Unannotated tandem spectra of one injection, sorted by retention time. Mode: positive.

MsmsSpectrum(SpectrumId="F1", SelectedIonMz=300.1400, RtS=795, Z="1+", mz=[98.1115, 106.0391, 168.1645, 189.0849, 199.1466, 214.9783, 239.9818, 241.0851, 242.0461, 242.8791, 245.0640, 282.1870, 283.2760, 284.0316], rel_int=[5, 9, 14, 6, 6, 7, 20, 9, 18, 6, 15, 43, 100, 7])

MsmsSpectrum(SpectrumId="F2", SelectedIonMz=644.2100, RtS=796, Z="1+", mz=[223.1332, 225.1255, 355.1077, 356.1223, 357.0380, 371.1661, 372.1800, 373.0922, 445.0830, 446.0879, 447.0963, 579.1973, 593.1519, 594.4641, 595.1194, 609.2433, 627.4185], rel_int=[13, 5, 11, 7, 26, 24, 8, 37, 6, 4, 16, 4, 6, 32, 100, 22, 6])

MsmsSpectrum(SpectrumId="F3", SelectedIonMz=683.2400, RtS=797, mz=[347.2791, 357.1877, 461.0754, 540.3220, 563.5564, 566.8536, 571.4952, 595.0688, 596.0309, 598.0898, 599.2405, 623.2703, 625.0047, 645.4862, 646.8621, 647.9730, 665.2332, 674.5829], rel_int=[29, 31, 42, 24, 26, 34, 42, 82, 31, 82, 29, 89, 100, 26, 73, 26, 58, 53])

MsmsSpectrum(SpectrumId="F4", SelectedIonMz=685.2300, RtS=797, mz=[430.0120, 439.4049, 467.4370, 468.2958, 512.3776, 567.4948, 570.6802, 601.0690, 611.7391, 624.9465, 627.3107, 639.0878, 640.9973, 647.0978, 649.1786, 666.8564, 667.5569, 668.5067], rel_int=[31, 34, 39, 33, 13, 11, 15, 33, 15, 27, 51, 18, 16, 17, 25, 17, 80, 100])

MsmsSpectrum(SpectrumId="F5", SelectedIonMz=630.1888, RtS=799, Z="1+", mz=[207.0320, 223.0635, 225.0426, 266.9984, 281.0508, 285.0094, 299.0610, 341.0179, 355.0696, 371.0982], rel_int=[9, 41, 11, 19, 38, 18, 18, 7, 100, 5])

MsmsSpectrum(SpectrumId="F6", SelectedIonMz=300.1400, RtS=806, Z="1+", mz=[186.2041, 215.0412, 223.9006, 225.1304, 230.1052, 240.9705, 242.1913, 243.0162, 245.1549, 247.1504, 254.2989, 259.0447, 262.0862, 265.1536, 279.2524, 282.1664, 283.1836, 290.7588], rel_int=[17, 39, 23, 6, 12, 19, 24, 9, 14, 6, 8, 15, 10, 10, 7, 100, 91, 14])

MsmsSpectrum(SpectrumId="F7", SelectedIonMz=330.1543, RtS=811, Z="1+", mz=[145.0479, 186.0165, 187.1259, 207.1212, 245.0760, 255.2234, 256.1309, 258.0868, 268.1886, 270.2533, 271.0287, 272.1461, 281.0532, 288.9624, 311.3261, 312.2470, 313.1374, 330.1535], rel_int=[4, 18, 2, 6, 2, 3, 2, 3, 9, 12, 3, 6, 2, 2, 6, 12, 6, 100])

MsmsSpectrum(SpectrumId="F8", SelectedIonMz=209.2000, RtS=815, mz=[139.0748, 149.0102, 163.1703, 167.1137, 191.0522], rel_int=[19, 100, 4, 52, 96])

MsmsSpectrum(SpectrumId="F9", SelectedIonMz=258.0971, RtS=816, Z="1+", mz=[95.0087, 123.8568, 170.1960, 173.1605, 174.1914, 183.1199, 186.1804, 187.1824, 198.1851, 199.1702, 200.2581, 212.0222, 215.9915, 216.8730, 220.2306, 222.2236, 240.1712, 241.1906], rel_int=[29, 15, 12, 11, 10, 20, 21, 10, 39, 46, 23, 11, 16, 16, 18, 43, 75, 100])

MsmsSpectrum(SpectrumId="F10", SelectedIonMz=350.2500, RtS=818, mz=[86.1205, 143.0810, 171.1228, 218.1632, 332.2414], rel_int=[4, 8, 99, 100, 4])

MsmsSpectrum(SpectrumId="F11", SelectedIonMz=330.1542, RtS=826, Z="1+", mz=[145.0743, 186.1051, 187.0486, 207.1466, 213.0646, 214.9507, 238.0901, 255.2726, 256.2682, 257.7841, 269.2433, 270.1595, 270.8885, 272.0946, 272.8780, 311.2264, 312.1331, 313.1390], rel_int=[43, 100, 11, 28, 10, 8, 19, 10, 18, 15, 32, 81, 22, 20, 9, 21, 67, 35])

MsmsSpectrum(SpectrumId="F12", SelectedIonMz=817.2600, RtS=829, mz=[283.1363, 697.1889, 699.3683, 701.3702, 728.8835, 731.3043, 732.1283, 755.3875, 757.2055, 758.3281, 759.1990, 773.1459, 779.1805, 781.4272, 796.8618, 798.6414, 799.6439, 800.7263], rel_int=[5, 7, 6, 5, 7, 8, 21, 5, 27, 6, 15, 7, 6, 10, 6, 19, 100, 20])

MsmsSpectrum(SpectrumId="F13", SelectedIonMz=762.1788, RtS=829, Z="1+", mz=[147.0654, 149.0447, 221.0842, 225.0425, 239.0956, 281.0506, 285.0094, 299.0616, 326.9668, 341.0170, 400.9844, 415.0328, 418.9956, 460.9516, 534.9693], rel_int=[29, 49, 37, 6, 6, 11, 5, 6, 5, 4, 24, 4, 5, 30, 100])

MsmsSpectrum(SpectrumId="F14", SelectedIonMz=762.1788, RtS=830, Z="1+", mz=[711.1049, 726.9855], rel_int=[28, 100])

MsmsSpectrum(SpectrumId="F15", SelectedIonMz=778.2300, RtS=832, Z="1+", mz=[281.0328, 283.1176, 355.0806, 357.0911, 371.0673, 372.1570, 373.0633, 429.1591, 430.0967, 431.1031, 446.1813, 447.1282, 503.0264, 504.2589, 505.1485, 521.0688, 742.0282, 743.0561], rel_int=[9, 7, 8, 7, 18, 14, 12, 8, 9, 17, 9, 19, 15, 8, 30, 10, 17, 100])

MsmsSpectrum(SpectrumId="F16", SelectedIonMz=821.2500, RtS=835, mz=[309.2549, 371.1827, 371.9495, 375.1172, 377.2293, 385.4306, 613.6118, 736.1627, 740.2020, 745.3660, 758.7889, 760.9741, 762.2136, 763.3130, 785.7380, 803.0198, 803.8420, 804.7570], rel_int=[20, 35, 28, 38, 71, 60, 22, 99, 58, 35, 20, 54, 27, 27, 70, 77, 20, 100])

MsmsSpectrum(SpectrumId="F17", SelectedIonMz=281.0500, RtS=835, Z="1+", mz=[150.0368, 150.9879, 165.2147, 185.0931, 196.9244, 205.0336, 206.1864, 207.0674, 211.2248, 220.0885, 221.1108, 222.2799, 245.2665, 246.2988, 263.1474, 266.9189, 271.1783, 281.0520], rel_int=[18, 20, 10, 9, 8, 27, 53, 80, 8, 9, 20, 6, 31, 15, 75, 8, 8, 100])

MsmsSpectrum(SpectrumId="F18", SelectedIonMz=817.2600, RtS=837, mz=[324.3141, 554.6074, 563.5004, 594.9957, 686.1816, 699.4465, 711.5278, 757.0460, 759.0118, 759.8500, 772.6799, 773.4816, 781.4114, 787.4104, 798.5338, 799.7818, 800.5364], rel_int=[31, 8, 34, 17, 10, 9, 5, 56, 15, 23, 19, 16, 7, 8, 84, 100, 6])

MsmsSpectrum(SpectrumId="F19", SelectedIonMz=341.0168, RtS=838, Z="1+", mz=[81.0921, 83.1032, 123.1559, 198.2021, 240.8948, 242.2501, 253.2580, 255.2128, 267.2228, 281.2191, 283.1612, 299.2523, 303.3521, 305.2261, 323.2697, 324.6799, 325.9863], rel_int=[4, 5, 4, 5, 7, 8, 4, 5, 10, 13, 6, 5, 4, 46, 100, 88, 46])

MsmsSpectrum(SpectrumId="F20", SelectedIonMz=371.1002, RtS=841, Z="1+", mz=[111.0438, 133.0856, 149.0449, 266.9987, 281.0504, 285.0093, 299.0621, 339.0407, 355.0697], rel_int=[6, 5, 6, 100, 14, 88, 5, 4, 87])

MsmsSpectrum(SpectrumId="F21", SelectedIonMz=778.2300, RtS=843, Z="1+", mz=[223.1193, 281.0802, 283.0600, 355.1281, 357.0893, 371.0280, 372.0883, 373.0632, 429.0889, 431.0810, 445.1931, 447.1553, 503.0774, 504.0696, 505.0123, 521.1029, 742.3744, 743.0924], rel_int=[4, 9, 8, 5, 9, 12, 8, 23, 8, 11, 13, 10, 11, 17, 24, 6, 28, 100])

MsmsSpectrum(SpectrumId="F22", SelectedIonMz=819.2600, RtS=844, mz=[310.6638, 357.3373, 401.0658, 529.3890, 561.1782, 667.6688, 683.4503, 700.9091, 703.3785, 734.8157, 747.0388, 753.0422, 757.0493, 759.1676, 761.5164, 767.9891, 785.0400, 801.4908], rel_int=[15, 17, 15, 16, 15, 27, 25, 41, 41, 63, 15, 15, 43, 63, 65, 40, 54, 100])

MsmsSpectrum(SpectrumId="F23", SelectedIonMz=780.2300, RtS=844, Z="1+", mz=[281.0902, 371.1054, 372.2238, 373.0226, 375.2571, 431.0767, 447.0485, 503.2006, 504.9874, 506.2873, 507.0187, 523.2034, 695.3945, 722.2062, 743.8397, 745.0560, 762.3812, 763.6359], rel_int=[6, 9, 7, 6, 8, 8, 6, 8, 18, 9, 10, 6, 14, 12, 11, 100, 9, 20])

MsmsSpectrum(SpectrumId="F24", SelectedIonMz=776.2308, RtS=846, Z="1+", mz=[281.0752, 297.1777, 355.0699, 371.0555, 429.0970, 445.0717, 503.0120, 519.1974, 691.1443, 725.2689, 740.1948, 741.1335, 759.5258], rel_int=[15, 7, 20, 35, 25, 22, 43, 10, 8, 5, 20, 100, 10])

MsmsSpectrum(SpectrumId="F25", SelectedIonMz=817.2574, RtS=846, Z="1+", mz=[177.1717, 358.9781, 385.2934, 638.9304, 697.2126, 729.4976, 732.2121, 732.9750, 757.0746, 757.7018, 759.0002, 759.9479, 767.9909, 773.2488, 779.1020, 781.2298, 799.4604, 800.5839], rel_int=[16, 13, 9, 14, 15, 9, 40, 9, 32, 26, 29, 19, 12, 9, 18, 12, 100, 70])

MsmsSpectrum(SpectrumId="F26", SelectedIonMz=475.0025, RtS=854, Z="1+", mz=[302.2625, 357.1849, 359.1321, 363.0994, 390.3798, 401.1313, 415.1838, 416.2520, 417.0927, 418.1862, 419.1843, 430.7820, 439.2727, 457.2296, 457.9233, 458.9669, 459.9940, 466.3860], rel_int=[14, 56, 19, 13, 38, 12, 38, 44, 78, 40, 47, 22, 54, 100, 23, 98, 24, 15])

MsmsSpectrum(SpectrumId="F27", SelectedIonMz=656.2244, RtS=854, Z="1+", mz=[168.8246, 221.0831, 223.0635, 244.1252, 266.9986, 281.0510, 285.0105, 299.0616, 299.9162, 341.0182, 345.7258, 355.0699, 359.0235, 398.1986, 416.8056, 610.9033, 614.4063, 638.2732], rel_int=[5, 9, 15, 6, 18, 28, 17, 11, 5, 19, 6, 100, 8, 6, 7, 6, 18, 7])

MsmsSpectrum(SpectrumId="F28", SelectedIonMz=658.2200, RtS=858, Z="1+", mz=[355.0916, 356.1902, 357.1785, 371.1293, 372.1702, 373.0989, 445.0678, 447.1267, 459.3877, 572.9981, 579.0704, 594.3245, 595.1066, 640.2666, 641.5314], rel_int=[5, 7, 16, 12, 8, 11, 4, 12, 8, 5, 5, 18, 100, 9, 27])

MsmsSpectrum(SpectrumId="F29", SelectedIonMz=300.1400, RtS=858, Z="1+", mz=[81.0949, 93.1239, 106.0918, 109.0238, 189.1618, 196.1621, 214.8276, 226.1168, 240.0880, 240.9311, 242.2981, 252.2622, 255.2538, 258.2301, 268.1332, 282.2047, 283.0767, 283.7552], rel_int=[14, 7, 7, 11, 8, 10, 15, 15, 52, 14, 27, 16, 8, 8, 12, 65, 100, 18])

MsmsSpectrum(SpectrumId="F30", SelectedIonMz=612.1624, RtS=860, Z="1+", mz=[147.0654, 149.0447, 150.9090, 168.8879, 221.0852, 223.0645, 270.7341, 281.0510, 290.2511, 299.0601, 341.0184, 355.0703, 400.9833, 427.8983, 434.1828, 457.5310, 475.0005, 592.6171], rel_int=[44, 100, 7, 7, 22, 9, 7, 31, 7, 16, 11, 28, 43, 7, 7, 7, 34, 7])

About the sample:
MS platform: LTQ Velos ETD
Sample: run type: blank; method: lipidomics LC-MS/MS positive mode
Project: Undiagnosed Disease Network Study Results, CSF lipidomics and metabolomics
